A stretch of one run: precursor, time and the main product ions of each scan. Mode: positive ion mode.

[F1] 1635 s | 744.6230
726.292 100%; 727.230 62%; 484.386 20%; 700.405 19%; 403.231 18%; 383.211 16%; 390.067 16%; 379.280 16%; 735.303 13%; 686.335 13%; 685.307 12%; 708.451 12%; 674.960 12%; 395.234 12%; 434.170 11%; 427.227 11%; 584.581 11%; 391.170 11%; 713.606 11%; 428.087 10%; 556.364 10%; 565.170 10%; 527.205 10%; 360.082 9%; 501.155 9%; 321.378 9%; 357.270 9%; 545.827 9%; 412.050 9%; 475.058 8%; 532.215 8%; 374.257 8%; 601.285 8%; 468.101 8%; 248.893 8%; 687.315 8%

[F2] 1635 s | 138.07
96.924 100%; 95.910 99%; 109.975 72%; 120.839 68%; 119.883 24%; 82.060 19%; 110.977 17%; 69.030 16%; 131.168 14%; 94.980 11%; 80.082 10%; 123.977 9%; 93.122 5%; 83.047 4%

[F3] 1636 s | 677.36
659.164 100%; 633.260 93%; 557.472 66%; 660.223 63%; 658.272 47%; 609.039 41%; 648.183 40%; 619.455 37%; 373.268 33%; 576.086 31%; 435.230 31%; 474.987 30%; 445.252 29%; 328.322 28%; 620.965 28%; 634.369 27%; 502.257 27%; 532.410 27%; 505.415 27%; 641.264 26%; 638.662 26%; 482.198 24%; 545.878 23%; 643.566 23%; 642.189 23%; 318.289 22%; 615.230 22%; 447.442 22%; 648.984 21%; 477.186 21%; 640.688 21%; 346.316 21%; 617.324 20%; 489.047 20%; 562.245 19%; 565.241 19%

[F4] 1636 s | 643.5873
625.265 100%; 626.394 49%; 607.000 24%; 599.235 23%; 575.474 19%; 597.255 18%; 435.144 14%; 515.263 12%; 319.158 12%; 496.607 11%; 334.123 10%; 467.296 10%; 612.642 10%; 415.375 10%; 353.240 9%; 403.129 9%; 609.063 9%; 503.286 9%; 562.373 8%; 541.134 8%; 615.226 8%; 394.375 8%; 457.111 8%; 422.018 8%; 427.308 7%; 325.120 7%; 585.130 7%; 339.328 7%; 559.186 7%; 513.103 7%; 620.055 7%; 600.305 7%; 396.011 7%; 582.963 7%; 182.171 7%; 616.280 7%

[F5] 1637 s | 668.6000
650.374 100%; 651.348 62%; 607.341 34%; 623.097 30%; 349.227 29%; 632.583 27%; 625.177 23%; 641.335 21%; 613.859 18%; 481.258 17%; 597.255 16%; 387.303 16%; 576.145 15%; 440.540 14%; 562.389 13%; 624.529 13%; 213.235 13%; 627.169 13%; 639.519 13%; 565.699 11%; 608.345 11%; 611.542 11%; 507.395 11%; 556.312 10%; 388.102 10%; 580.201 10%; 494.461 10%; 623.981 9%; 596.243 9%; 343.000 9%; 637.369 9%; 503.344 8%; 631.229 8%; 606.488 8%; 609.274 8%; 417.158 8%

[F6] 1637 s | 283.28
266.165 100%; 248.170 72%; 265.210 72%; 247.142 27%; 255.009 18%; 240.971 12%; 224.188 11%; 239.034 10%; 223.043 10%; 237.153 8%; 256.178 7%; 242.029 6%; 177.187 6%; 240.061 6%; 163.016 6%; 227.179 5%; 148.988 5%; 226.245 5%; 251.146 5%; 111.005 5%; 134.954 5%; 211.215 5%; 178.119 4%; 268.094 4%; 238.112 4%; 192.220 4%; 114.116 4%; 185.216 4%; 199.210 4%; 125.015 3%; 191.139 3%; 164.212 3%; 152.166 3%; 141.989 3%; 167.035 3%; 153.849 3%

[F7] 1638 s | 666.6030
648.480 100%; 602.332 78%; 649.267 77%; 625.668 35%; 622.281 31%; 605.166 21%; 623.366 20%; 328.245 19%; 634.297 19%; 538.557 19%; 491.099 17%; 618.117 17%; 576.755 16%; 631.288 16%; 621.485 16%; 437.465 15%; 592.182 15%; 273.198 15%; 301.137 15%; 353.343 14%; 272.129 14%; 609.170 14%; 346.130 14%; 378.295 13%; 624.687 13%; 397.437 13%; 558.545 13%; 581.228 13%; 385.118 11%; 606.380 11%; 347.029 11%; 526.399 11%; 448.210 11%; 594.631 11%; 535.230 10%; 620.032 10%

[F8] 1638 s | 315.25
241.066 100%; 185.015 18%; 259.017 13%; 297.071 12%; 298.194 4%; 287.151 3%

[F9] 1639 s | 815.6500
757.436 100%; 773.425 77%; 797.476 74%; 755.593 36%; 771.298 33%; 796.873 28%; 799.261 26%; 622.306 25%; 725.384 25%; 756.730 24%; 475.206 19%; 606.511 19%; 775.487 19%; 779.074 18%; 459.352 18%; 527.168 18%; 569.559 17%; 753.535 17%; 445.249 17%; 733.499 15%; 796.239 14%; 293.145 13%; 492.309 13%; 724.485 13%; 397.237 12%; 427.238 12%; 463.318 11%; 520.970 11%; 454.012 11%; 759.162 11%; 420.982 11%; 532.163 11%; 455.171 11%; 342.979 10%; 515.980 10%; 361.399 10%

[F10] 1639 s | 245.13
245.130 100%; 227.057 30%; 217.119 12%; 228.000 10%; 203.040 9%; 185.957 7%; 215.115 6%; 202.084 6%; 230.156 5%; 187.035 4%; 199.987 4%; 201.017 4%; 184.981 4%; 199.118 3%; 216.058 3%; 158.098 3%; 204.108 3%; 226.228 2%; 213.034 2%; 175.021 2%; 149.035 2%; 124.885 2%; 189.060 2%; 163.080 1%; 161.141 1%; 174.053 1%; 126.036 1%; 168.136 1%; 213.960 1%; 172.945 1%; 123.997 1%; 170.088 1%; 121.014 1%; 137.926 1%; 212.159 1%; 188.039 1%

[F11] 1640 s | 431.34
413.187 100%; 414.220 23%; 387.181 13%; 403.192 11%; 385.129 7%; 389.210 6%; 388.153 6%; 386.212 5%; 390.119 5%; 362.652 4%; 370.307 4%; 404.241 4%; 395.233 4%; 402.275 4%; 371.058 4%; 373.189 4%; 372.069 4%; 396.243 3%; 369.169 3%; 374.358 3%

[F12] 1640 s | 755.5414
696.329 100%; 737.259 49%; 711.132 33%; 695.274 19%; 738.182 17%; 572.526 11%; 457.183 11%; 727.158 10%; 571.157 10%; 441.300 9%; 433.400 9%; 708.791 9%; 627.278 8%; 639.535 8%; 379.343 8%; 736.478 8%; 693.593 8%; 339.398 8%; 416.917 7%; 734.904 7%; 683.412 7%; 507.427 7%; 479.052 7%; 439.140 7%; 550.541 7%; 591.149 7%; 719.175 6%; 354.434 6%; 599.335 6%; 395.110 6%; 697.345 6%; 401.255 5%; 604.741 5%; 519.231 5%; 702.270 5%; 515.313 5%

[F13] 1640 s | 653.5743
635.147 100%; 636.216 39%; 609.719 32%; 383.150 25%; 401.345 23%; 381.193 22%; 355.296 21%; 617.620 20%; 337.075 19%; 481.483 15%; 624.624 14%; 611.138 14%; 389.098 14%; 608.311 13%; 609.022 13%; 508.332 13%; 490.715 13%; 548.896 13%; 391.212 13%; 333.262 12%; 569.341 12%; 526.329 12%; 474.271 12%; 516.802 11%; 406.997 11%; 363.243 11%; 606.992 11%; 617.041 11%; 623.285 10%; 451.088 10%; 625.293 10%; 536.970 10%; 305.168 10%; 552.242 10%; 594.120 9%; 619.110 9%

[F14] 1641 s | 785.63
683.168 100%; 767.591 66%; 743.447 61%; 748.679 54%; 767.048 48%; 749.448 43%; 725.223 35%; 336.020 31%; 487.507 24%; 705.524 24%; 639.470 22%; 416.946 21%; 454.370 21%; 721.713 21%; 393.103 20%; 381.233 19%; 600.701 19%; 583.206 19%; 526.394 19%; 546.413 19%; 768.415 17%; 374.878 16%; 641.383 16%; 415.258 16%; 698.550 16%; 353.308 15%; 449.729 15%; 697.837 14%; 379.003 14%; 638.095 14%; 419.468 14%; 421.102 14%; 437.920 14%; 402.285 14%; 707.075 13%; 397.771 13%

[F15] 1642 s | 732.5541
714.355 100%; 688.170 50%; 696.827 37%; 686.300 36%; 407.116 26%; 660.387 25%; 518.045 22%; 664.541 17%; 493.232 17%; 548.308 17%; 417.385 16%; 341.214 16%; 516.050 15%; 703.610 15%; 668.499 15%; 542.213 14%; 354.180 14%; 429.947 14%; 362.024 14%; 503.113 13%; 644.367 13%; 477.342 13%; 604.297 13%; 446.158 13%; 413.321 13%; 636.233 13%; 441.079 13%; 420.256 12%; 715.008 12%; 392.185 12%; 515.173 12%; 584.479 12%; 370.326 12%; 627.494 12%; 474.994 11%; 721.430 11%

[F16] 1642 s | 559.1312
541.273 100%; 540.280 60%; 515.222 34%; 542.244 25%; 514.222 24%; 500.109 21%; 513.227 20%; 439.242 16%; 501.140 16%; 429.072 16%; 372.092 14%; 486.273 13%; 402.231 12%; 530.197 12%; 454.024 11%; 527.157 11%; 485.161 11%; 499.455 11%; 543.191 11%; 475.217 10%; 441.171 10%; 455.091 10%; 339.106 10%; 359.203 10%; 477.003 10%; 435.328 10%; 496.102 10%; 464.183 10%; 523.169 9%; 397.280 9%; 529.060 9%; 487.106 9%; 498.057 9%; 521.085 9%; 447.318 8%; 518.240 8%

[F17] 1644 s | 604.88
587.342 100%; 586.315 27%; 561.207 27%; 559.870 15%; 568.938 13%; 402.251 12%; 568.185 11%; 547.392 11%; 503.149 11%; 559.200 11%; 287.135 8%; 558.032 8%; 523.441 8%; 290.203 8%; 563.074 8%; 576.297 7%; 546.026 7%; 530.307 7%; 577.111 7%; 543.430 7%; 476.225 6%; 405.293 6%; 419.108 6%; 436.172 5%; 477.213 5%; 524.418 5%; 418.127 5%; 544.250 5%; 403.392 5%; 375.203 5%; 321.392 5%; 381.961 5%; 358.180 4%; 313.174 4%; 399.207 4%; 445.325 4%

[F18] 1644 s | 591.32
573.102 100%; 547.297 32%; 555.235 24%; 548.433 20%; 574.129 20%; 545.072 15%; 473.217 14%; 463.187 13%; 419.289 12%; 475.181 12%; 387.186 11%; 445.238 11%; 564.179 11%; 461.353 10%; 503.395 10%; 572.102 10%; 532.288 9%; 563.357 9%; 322.157 9%; 491.374 9%; 533.197 8%; 574.674 8%; 459.266 8%; 347.245 8%; 424.036 8%; 416.226 8%; 536.313 7%; 561.001 7%; 523.332 7%; 431.518 7%; 253.013 7%; 519.462 7%; 380.377 7%; 520.474 7%; 546.431 7%; 581.451 6%

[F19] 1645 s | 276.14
258.118 100%; 230.136 22%; 248.109 21%; 259.132 20%; 232.120 17%; 216.133 16%; 217.116 13%; 234.142 12%; 257.169 9%; 233.085 8%; 204.002 8%; 218.156 8%; 231.037 8%; 245.156 7%; 189.968 7%; 206.131 6%; 202.172 6%; 244.106 6%; 246.128 6%; 203.105 6%; 240.110 6%; 220.137 5%; 260.997 5%; 205.088 5%; 215.058 5%; 247.142 4%; 188.061 4%; 235.176 4%; 178.051 4%; 176.090 4%; 174.092 4%; 192.093 4%; 121.982 4%; 186.019 3%; 191.039 3%; 147.992 3%

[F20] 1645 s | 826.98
808.491 100%; 782.656 55%; 723.834 51%; 601.182 50%; 809.464 44%; 389.163 40%; 781.313 35%; 683.439 33%; 798.649 29%; 421.388 26%; 466.274 26%; 605.439 25%; 764.283 25%; 520.941 24%; 473.930 23%; 357.101 23%; 790.352 22%; 525.577 22%; 639.386 20%; 810.250 20%; 627.240 19%; 701.230 19%; 735.562 18%; 698.918 18%; 460.320 18%; 766.524 18%; 784.842 18%; 767.252 17%; 628.767 17%; 408.096 17%; 571.900 17%; 335.949 17%; 519.265 17%; 489.283 16%; 351.080 16%; 312.161 16%

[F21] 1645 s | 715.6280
697.311 100%; 671.302 69%; 657.444 56%; 453.239 54%; 465.260 53%; 679.016 40%; 595.311 39%; 569.368 33%; 696.577 33%; 480.459 30%; 518.552 30%; 391.258 29%; 671.968 26%; 333.093 24%; 365.115 24%; 440.413 24%; 657.957 24%; 479.272 24%; 670.281 24%; 381.293 23%; 553.101 22%; 317.054 22%; 310.086 21%; 379.162 21%; 699.385 21%; 463.740 20%; 639.965 20%; 646.494 19%; 553.687 19%; 313.223 18%; 643.946 18%; 680.095 18%; 490.424 18%; 435.007 18%; 397.062 17%; 439.331 17%

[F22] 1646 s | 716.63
575.519 100%; 698.373 48%; 699.387 10%; 342.332 9%; 672.960 8%; 571.351 8%; 688.437 8%; 654.342 7%; 681.121 7%; 382.116 6%; 697.771 6%; 672.344 6%; 639.874 6%; 443.774 6%; 602.524 5%; 291.809 5%; 216.135 5%; 628.194 5%; 658.325 5%; 525.312 4%; 383.164 4%; 455.240 4%; 577.587 4%; 351.200 4%; 395.241 4%; 218.175 4%; 419.185 4%; 643.581 4%; 498.473 4%; 583.094 4%; 436.374 4%; 579.733 4%; 513.324 4%; 415.063 4%; 588.312 4%; 452.161 3%

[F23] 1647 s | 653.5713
636.293 100%; 637.216 40%; 383.351 25%; 346.984 21%; 384.209 17%; 550.265 16%; 610.019 16%; 609.160 16%; 596.254 15%; 493.421 14%; 523.045 14%; 608.215 13%; 612.434 12%; 551.185 12%; 513.676 12%; 572.723 12%; 626.425 11%; 611.199 11%; 574.273 11%; 535.398 10%; 344.843 10%; 478.377 10%; 318.300 10%; 505.074 9%; 619.106 9%; 591.550 9%; 555.476 9%; 570.256 9%; 592.846 9%; 229.152 9%; 567.356 9%; 446.418 8%; 497.392 8%; 361.979 8%; 401.129 8%; 355.319 8%

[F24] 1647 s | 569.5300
551.179 100%; 525.307 32%; 551.991 23%; 552.570 18%; 510.131 16%; 507.341 15%; 525.994 15%; 511.286 12%; 533.243 9%; 437.418 9%; 534.337 8%; 441.313 8%; 522.969 8%; 453.236 8%; 508.974 7%; 325.235 7%; 296.905 6%; 498.223 6%; 241.128 6%; 354.087 6%; 410.158 6%; 400.302 6%; 383.092 6%; 456.385 6%; 528.660 6%; 373.290 6%; 457.043 5%; 542.450 5%; 409.302 5%; 369.204 5%; 514.341 5%; 423.182 4%; 524.752 4%; 276.095 4%; 302.156 4%; 459.190 4%

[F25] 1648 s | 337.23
319.096 100%; 320.205 32%; 309.130 25%; 291.126 16%; 295.190 15%; 293.115 14%; 277.122 14%; 278.030 11%; 294.096 11%; 305.160 9%; 279.124 9%; 310.071 9%; 292.037 9%; 296.239 6%; 301.080 6%; 275.099 5%; 266.136 5%; 235.074 5%; 206.213 4%; 255.105 4%; 253.033 4%; 252.216 4%; 219.086 4%; 308.147 4%; 249.079 4%; 248.104 4%; 273.175 4%; 321.989 3%; 259.137 3%; 250.108 3%; 302.110 3%; 268.945 3%; 268.086 3%; 160.986 3%; 250.913 3%

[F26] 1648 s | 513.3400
495.177 100%; 496.288 63%; 477.143 33%; 469.173 31%; 485.212 25%; 470.253 22%; 455.225 15%; 481.084 15%; 454.398 11%; 246.835 11%; 450.967 10%; 295.096 10%; 429.417 9%; 416.303 8%; 254.132 8%; 468.010 8%; 471.222 8%; 437.215 8%; 433.185 7%; 505.283 7%; 370.214 7%; 418.389 7%; 442.273 7%; 467.306 7%; 383.377 7%; 472.101 7%; 428.173 7%; 460.254 6%; 301.093 6%; 439.321 6%; 384.152 6%; 415.084 6%; 325.020 5%; 182.173 5%; 424.330 5%; 299.131 5%

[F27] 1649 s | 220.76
203.055 100%; 202.138 75%; 204.116 36%; 178.003 28%; 192.121 25%; 179.057 24%; 177.081 19%; 175.019 18%; 162.013 18%; 193.086 17%; 176.020 16%; 163.077 12%; 161.003 10%; 150.019 10%; 164.096 9%; 122.032 7%; 151.020 7%; 205.029 7%; 191.047 7%; 174.081 7%; 165.042 6%; 135.986 6%; 189.101 6%; 149.102 5%; 190.195 5%; 160.075 4%; 134.026 4%; 146.058 4%; 137.081 4%; 180.045 4%; 113.988 4%; 135.051 3%

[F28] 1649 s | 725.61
431.021 100%; 707.519 38%; 707.010 28%; 663.162 27%; 708.257 25%; 445.068 25%; 666.383 18%; 683.165 15%; 682.314 13%; 681.492 13%; 562.871 12%; 447.078 12%; 695.326 12%; 565.171 12%; 497.714 11%; 589.059 11%; 331.388 11%; 393.191 10%; 679.459 10%; 523.037 10%; 335.327 10%; 328.153 9%; 269.311 9%; 669.641 9%; 369.227 9%; 539.403 8%; 565.981 8%; 367.211 7%; 651.145 7%; 636.111 7%; 686.595 7%; 607.403 7%; 461.090 7%; 668.473 7%; 425.234 7%; 439.317 7%

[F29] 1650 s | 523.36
505.169 100%; 506.317 72%; 211.089 52%; 479.137 35%; 377.144 33%; 480.264 26%; 267.224 23%; 463.390 20%; 461.275 15%; 481.257 14%; 495.255 13%; 488.184 12%; 478.222 11%; 464.242 11%; 363.195 11%; 514.441 11%; 453.391 10%; 361.187 10%; 347.050 10%; 449.486 10%; 395.231 9%; 378.115 9%; 487.038 9%; 494.212 9%; 437.234 9%; 352.157 8%; 451.279 8%; 270.108 8%; 507.164 7%; 476.878 7%; 386.170 7%; 419.705 7%; 504.476 7%; 323.066 6%; 345.296 6%; 477.399 6%

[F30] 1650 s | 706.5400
688.057 100%; 688.617 85%; 689.384 56%; 670.239 30%; 662.168 29%; 646.393 28%; 569.781 21%; 612.284 20%; 388.417 20%; 661.072 20%; 290.198 18%; 674.106 17%; 443.281 16%; 331.146 16%; 334.318 14%; 246.971 14%; 401.174 13%; 256.210 13%; 575.162 13%; 663.625 12%; 545.124 11%; 375.684 11%; 425.129 10%; 619.326 10%; 579.336 10%; 662.891 10%; 544.366 10%; 356.713 10%; 413.248 9%; 356.112 9%; 307.244 9%; 667.922 9%; 500.652 9%; 624.395 9%; 346.217 9%; 254.916 9%

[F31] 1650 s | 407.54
389.109 100%; 390.200 76%; 363.176 35%; 364.229 24%; 361.125 22%; 379.198 21%; 349.270 20%; 347.241 16%; 380.246 16%; 371.148 14%; 348.232 14%; 344.213 10%; 366.106 10%; 362.122 10%; 204.026 8%; 230.927 8%; 321.016 8%; 391.244 7%; 376.290 7%; 261.258 6%; 345.239 6%; 282.147 6%; 378.188 6%; 374.972 6%; 346.223 6%; 287.091 6%; 320.018 6%; 352.252 5%; 372.141 5%; 333.147 5%; 308.052 5%; 213.081 5%; 233.246 5%; 305.193 5%; 269.088 5%; 336.110 4%

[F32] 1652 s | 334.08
334.079 100%; 316.138 11%; 315.164 6%; 288.095 4%; 306.180 3%; 289.144 2%; 317.142 2%; 290.137 2%; 274.138 2%; 275.166 2%; 302.075 2%; 272.132 1%; 287.034 1%; 305.188 1%; 188.041 1%; 273.107 1%; 298.155 1%; 292.109 1%; 276.208 1%; 260.160 1%; 245.959 1%; 234.155 1%; 248.071 1%; 304.213 1%; 205.006 1%; 259.227 1%; 206.119 1%; 220.159 1%; 247.229 1%

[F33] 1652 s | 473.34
431.230 100%; 413.234 90%; 455.164 22%; 456.240 19%; 429.261 10%; 445.309 8%; 430.160 7%; 446.280 5%; 437.175 5%; 357.320 4%; 428.255 4%; 345.296 4%; 414.340 3%; 312.953 3%; 427.134 3%; 454.264 3%

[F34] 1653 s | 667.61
649.263 100%; 650.161 67%; 622.983 40%; 505.010 38%; 607.023 24%; 409.271 22%; 606.236 22%; 349.116 21%; 369.230 20%; 569.264 19%; 632.340 19%; 621.808 18%; 493.389 18%; 623.489 16%; 395.310 16%; 624.214 16%; 387.402 15%; 603.329 15%; 631.525 15%; 389.267 15%; 525.168 15%; 540.171 14%; 433.285 14%; 491.295 13%; 586.608 13%; 610.772 13%; 541.387 12%; 604.946 12%; 479.582 12%; 295.195 11%; 420.367 11%; 543.230 11%; 465.312 11%; 609.784 11%; 542.020 11%; 530.425 11%

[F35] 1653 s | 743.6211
725.371 100%; 696.655 12%; 697.334 12%; 707.392 11%; 647.902 10%; 618.069 8%; 579.660 8%; 421.206 7%; 698.892 7%; 727.831 7%; 612.020 7%; 726.163 7%; 517.388 7%; 682.030 7%; 485.178 7%; 407.301 6%; 674.608 6%; 715.223 6%; 383.181 6%; 574.393 6%; 655.285 5%; 331.076 5%; 657.745 5%; 726.673 5%; 685.013 5%; 572.619 5%; 350.961 5%; 393.098 5%; 700.825 5%; 453.907 4%; 544.828 4%; 373.122 4%; 411.416 4%; 615.543 4%; 396.418 4%; 686.550 4%

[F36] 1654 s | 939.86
921.139 100%; 417.826 80%; 559.250 61%; 912.121 49%; 823.577 48%; 922.309 47%; 563.014 46%; 904.031 43%; 885.432 40%; 793.410 37%; 524.984 36%; 553.308 35%; 903.160 35%; 788.957 34%; 626.308 34%; 506.397 34%; 416.814 34%; 467.813 33%; 362.977 31%; 494.837 29%; 874.951 28%; 533.334 28%; 290.229 26%; 879.600 26%; 727.222 26%; 660.619 26%; 540.949 25%; 879.034 24%; 442.450 24%; 472.930 24%; 601.137 24%; 756.889 24%; 895.477 23%; 479.475 23%; 859.581 22%; 893.133 22%

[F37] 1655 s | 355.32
313.140 100%; 314.212 79%; 331.143 28%; 332.084 22%; 337.112 9%; 295.161 8%; 296.200 8%; 338.099 5%

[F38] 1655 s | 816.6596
758.536 100%; 798.192 55%; 748.354 27%; 774.229 18%; 628.061 18%; 372.113 17%; 726.451 14%; 335.360 13%; 507.106 13%; 735.719 13%; 622.329 12%; 565.583 12%; 800.141 12%; 770.203 10%; 345.372 10%; 511.324 9%; 459.077 9%; 772.765 9%; 771.626 9%; 498.172 8%; 577.928 8%; 462.318 8%; 775.800 8%; 398.019 7%; 736.835 7%; 482.351 7%; 449.192 7%; 402.168 7%; 497.147 6%; 768.548 6%; 524.849 6%; 506.298 6%; 423.396 6%; 488.485 6%; 562.391 6%; 281.069 6%

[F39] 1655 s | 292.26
219.193 100%; 274.169 70%; 275.079 32%; 264.210 18%; 246.082 16%; 248.043 13%; 247.119 12%; 233.091 11%; 250.184 10%; 232.068 10%; 265.169 7%; 234.047 7%; 218.074 5%; 256.184 5%; 192.148 5%; 249.164 5%; 220.153 5%; 178.109 5%; 205.249 4%; 261.102 4%; 262.255 4%; 251.031 4%; 245.147 3%; 260.204 3%; 179.131 3%; 235.157 3%; 230.159 3%; 257.017 3%; 207.066 3%; 222.165 3%; 263.144 3%; 176.092 3%; 208.137 3%

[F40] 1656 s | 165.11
123.943 100%; 148.015 96%; 122.994 29%; 136.994 25%; 82.916 21%; 147.070 13%; 122.021 10%; 138.088 8%; 108.985 6%; 155.874 6%; 95.027 3%; 108.012 3%; 120.083 3%

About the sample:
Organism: Ircinia campana
MS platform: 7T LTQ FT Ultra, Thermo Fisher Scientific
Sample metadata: treatment: inhalant reef water; method: reverse phase LC, positive ESI, FT-ICR; setting: near-shore hard bottom reef; material: seawater dissolved organic matter extract
Title: MetaboLights MTBLS281 - GNPS Sponge exhalent seawater contains a unique chemical profile of dissolved organic matter
Repository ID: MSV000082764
